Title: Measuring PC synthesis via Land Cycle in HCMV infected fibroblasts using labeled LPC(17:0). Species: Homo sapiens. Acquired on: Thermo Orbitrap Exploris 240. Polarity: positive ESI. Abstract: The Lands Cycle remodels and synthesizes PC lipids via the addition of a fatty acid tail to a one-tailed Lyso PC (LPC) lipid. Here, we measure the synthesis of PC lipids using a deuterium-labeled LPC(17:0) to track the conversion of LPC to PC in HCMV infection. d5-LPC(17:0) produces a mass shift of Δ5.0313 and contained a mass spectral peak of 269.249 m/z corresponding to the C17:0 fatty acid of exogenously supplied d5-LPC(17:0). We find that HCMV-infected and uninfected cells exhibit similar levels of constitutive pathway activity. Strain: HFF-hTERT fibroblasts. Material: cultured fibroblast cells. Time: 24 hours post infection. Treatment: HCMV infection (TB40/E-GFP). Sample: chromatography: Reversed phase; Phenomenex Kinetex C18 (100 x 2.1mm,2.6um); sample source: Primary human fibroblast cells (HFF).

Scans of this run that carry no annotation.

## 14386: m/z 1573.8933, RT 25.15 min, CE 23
peaks = [(172.8349, 60), (202.0887, 100), (209.3143, 51), (240.5215, 50), (251.8902, 59), (268.4980, 58), (312.0692, 57), (332.9742, 62), (382.6598, 55), (562.9286, 59), (676.0049, 61), (851.9608, 58), (1322.7130, 63)]

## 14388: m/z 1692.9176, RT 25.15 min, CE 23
peaks = [(184.7750, 78), (241.3190, 80), (267.2535, 76), (284.2662, 74), (397.8243, 92), (867.2366, 78), (1104.5734, 77), (1432.8428, 84), (1513.8423, 100)]

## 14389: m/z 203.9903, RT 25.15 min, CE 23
peaks = [(88.9783, 12), (203.9906, 100)]

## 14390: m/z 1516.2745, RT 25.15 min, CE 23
peaks = [(180.4299, 87), (191.5094, 72), (200.5677, 87), (261.2882, 76), (395.3244, 72), (428.3159, 79), (541.3704, 100), (768.6035, 80)]

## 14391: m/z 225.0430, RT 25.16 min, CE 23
peaks = [(167.8236, 28), (225.0430, 100)]

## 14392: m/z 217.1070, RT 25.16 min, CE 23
peaks = [(51.9162, 14), (117.8591, 16), (155.0701, 17), (217.1065, 100)]

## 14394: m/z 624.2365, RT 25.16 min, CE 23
peaks = [(117.9904, 52), (120.0341, 48), (239.0958, 80), (295.1031, 100)]

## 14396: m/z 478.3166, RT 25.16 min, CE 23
peaks = [(65.0282, 82), (180.8947, 82), (237.8143, 100), (246.0316, 95)]

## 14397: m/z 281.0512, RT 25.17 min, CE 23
peaks = [(60.4816, 50), (61.8126, 51), (62.8882, 47), (67.1824, 45), (68.7890, 64), (79.1988, 55), (162.5536, 56), (202.0598, 76), (281.0504, 100)]

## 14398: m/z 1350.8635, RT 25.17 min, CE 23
peaks = [(202.0888, 100), (282.8642, 52), (314.9028, 59), (376.0140, 61), (627.2310, 51)]

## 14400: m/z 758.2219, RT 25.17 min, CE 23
peaks = [(86.1070, 5), (90.8852, 5), (149.0451, 10), (167.0556, 13), (202.0657, 7), (221.0850, 16), (225.0435, 11), (239.0950, 26), (281.0512, 28), (285.0127, 5), (295.1036, 7), (299.0618, 100), (326.3039, 4), (341.0189, 10), (355.0703, 44), (359.0284, 39), (390.8780, 5), (415.0368, 43), (429.0882, 73), (503.1074, 69), (679.7532, 5), (758.2249, 9)]

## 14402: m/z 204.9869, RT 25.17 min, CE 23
peaks = [(88.9782, 22), (150.9971, 12), (164.9185, 11), (195.1304, 12), (204.9872, 100)]

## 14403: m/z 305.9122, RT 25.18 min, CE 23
peaks = [(60.5600, 85), (68.5824, 77), (74.8383, 76), (74.9878, 82), (99.7761, 87), (100.8611, 73), (128.8452, 79), (134.7099, 100), (212.7440, 85), (252.5049, 83)]

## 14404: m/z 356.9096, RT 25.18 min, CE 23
peaks = [(51.9508, 81), (54.3451, 100), (54.4346, 93), (56.7835, 95), (59.4393, 84), (71.7322, 91), (108.3569, 86), (134.0301, 98)]

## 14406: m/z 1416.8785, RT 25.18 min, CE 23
peaks = [(153.6172, 100), (180.3643, 73), (201.4644, 79), (246.5386, 84), (787.5297, 77), (999.4055, 92), (1318.4865, 91)]

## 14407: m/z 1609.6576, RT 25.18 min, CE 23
peaks = [(159.5527, 100), (168.6151, 90), (198.4747, 100), (223.2831, 99), (230.3593, 92), (556.7645, 94), (643.5491, 96)]

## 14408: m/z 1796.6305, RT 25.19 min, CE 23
peaks = [(162.0178, 86), (180.5275, 84), (221.7924, 88), (241.0212, 91), (256.3812, 96), (297.0040, 92), (327.2052, 94), (351.5620, 100), (366.4655, 86), (655.2025, 94)]

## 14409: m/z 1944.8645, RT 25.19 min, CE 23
peaks = [(174.4692, 77), (187.1752, 80), (188.3229, 79), (247.4343, 81), (444.8354, 99), (477.4158, 78), (628.6385, 100), (735.4557, 85), (912.5186, 81), (1527.8048, 87), (1620.3612, 85)]

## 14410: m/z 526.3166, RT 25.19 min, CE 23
peaks = [(81.0231, 58), (130.0890, 61), (142.1785, 55), (202.0658, 100), (279.7867, 57), (313.0985, 59), (323.8050, 54), (330.9527, 48), (335.7947, 58), (341.9173, 64), (386.7447, 58)]

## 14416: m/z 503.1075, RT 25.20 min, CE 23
peaks = [(149.0449, 45), (251.8679, 21), (254.0556, 22), (281.0509, 35), (299.0629, 100), (348.0407, 21), (415.0369, 78), (437.5250, 25), (466.4661, 22)]

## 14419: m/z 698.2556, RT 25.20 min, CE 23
peaks = [(115.0087, 50), (127.0505, 45), (212.0352, 49), (239.0955, 89), (295.1028, 100), (441.8462, 52)]

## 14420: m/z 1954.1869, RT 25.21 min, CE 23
peaks = [(151.1541, 52), (200.8141, 47), (202.0888, 100), (462.1859, 54), (472.2303, 54), (517.6235, 56), (574.3470, 53), (807.3333, 53), (813.6378, 52), (960.5551, 54), (1160.7345, 51), (1275.8148, 55), (1554.7164, 49), (1592.7216, 52), (1783.8260, 53), (1924.8357, 53)]

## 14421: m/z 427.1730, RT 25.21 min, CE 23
peaks = [(84.9413, 17), (124.8736, 17), (145.0720, 18), (427.1724, 100)]

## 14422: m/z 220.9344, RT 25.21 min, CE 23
peaks = [(61.0679, 20), (77.0585, 18), (90.9766, 100), (99.0750, 21), (107.0438, 22), (190.1723, 19)]

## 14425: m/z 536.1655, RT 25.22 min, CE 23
peaks = [(65.9937, 23), (84.9341, 28), (141.1708, 32), (281.0511, 29), (299.0620, 100), (415.0360, 61), (503.1055, 43), (531.4464, 25)]

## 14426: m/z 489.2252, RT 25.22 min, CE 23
peaks = [(149.0465, 7), (202.0657, 11), (297.8008, 5), (418.9957, 9), (447.2664, 7), (489.2255, 100)]

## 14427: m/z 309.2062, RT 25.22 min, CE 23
peaks = [(50.9218, 98), (64.9773, 100), (71.9137, 80), (105.9067, 77), (160.8067, 71)]

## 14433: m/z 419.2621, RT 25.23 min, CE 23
peaks = [(84.8991, 43), (104.1434, 50), (202.0889, 100), (330.1632, 47)]

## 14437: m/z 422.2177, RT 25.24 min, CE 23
peaks = [(60.0838, 86), (80.8779, 75), (88.9780, 100), (94.1012, 74), (130.8601, 79), (139.9032, 71)]

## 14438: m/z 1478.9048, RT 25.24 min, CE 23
peaks = [(401.3461, 99), (644.7358, 88), (911.6943, 100), (1080.2295, 92), (1105.5652, 92)]

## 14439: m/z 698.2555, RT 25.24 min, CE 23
peaks = [(82.8812, 100), (162.0527, 73), (233.0165, 68), (239.7435, 83), (240.2210, 77), (330.6634, 85), (370.4451, 84), (658.6249, 88), (690.7921, 79)]

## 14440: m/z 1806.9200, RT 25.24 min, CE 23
peaks = [(167.3575, 75), (174.6311, 76), (178.4261, 94), (226.8872, 80), (229.5224, 85), (247.9332, 80), (260.0048, 70), (336.7240, 78), (716.4894, 85), (1027.7435, 90), (1288.1069, 85), (1625.7389, 100)]

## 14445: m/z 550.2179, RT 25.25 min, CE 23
peaks = [(75.9740, 76), (87.9645, 100), (110.8967, 88), (172.8673, 97), (182.0192, 84), (243.9574, 80), (266.1711, 88), (442.5171, 94)]

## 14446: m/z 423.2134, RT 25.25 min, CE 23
peaks = [(105.9769, 99), (113.0826, 97), (183.9125, 93), (242.8157, 94), (244.8427, 100)]

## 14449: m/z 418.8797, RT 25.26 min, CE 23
peaks = [(111.9541, 100), (170.9646, 89), (331.9889, 94), (367.1922, 95)]

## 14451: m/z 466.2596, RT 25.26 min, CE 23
peaks = [(51.9070, 81), (103.9694, 89), (155.1100, 89), (198.7720, 91), (278.7122, 89), (448.9155, 100), (452.3534, 87)]

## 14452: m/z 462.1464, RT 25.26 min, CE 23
peaks = [(86.1146, 85), (88.8610, 77), (90.8786, 72), (122.0908, 74), (148.1412, 81), (197.9046, 87), (386.9115, 100)]

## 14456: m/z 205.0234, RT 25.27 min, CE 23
peaks = [(88.9781, 20), (155.9771, 8), (205.0233, 100)]

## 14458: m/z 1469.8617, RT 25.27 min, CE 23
peaks = [(222.0854, 100)]

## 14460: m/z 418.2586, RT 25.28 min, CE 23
peaks = [(52.4329, 77), (52.4418, 77), (52.9518, 90), (54.0872, 89), (58.7142, 82), (61.1442, 98), (67.6659, 86), (68.5238, 83), (109.6104, 90), (124.5148, 85), (124.8232, 100), (139.5531, 93), (160.3327, 91)]
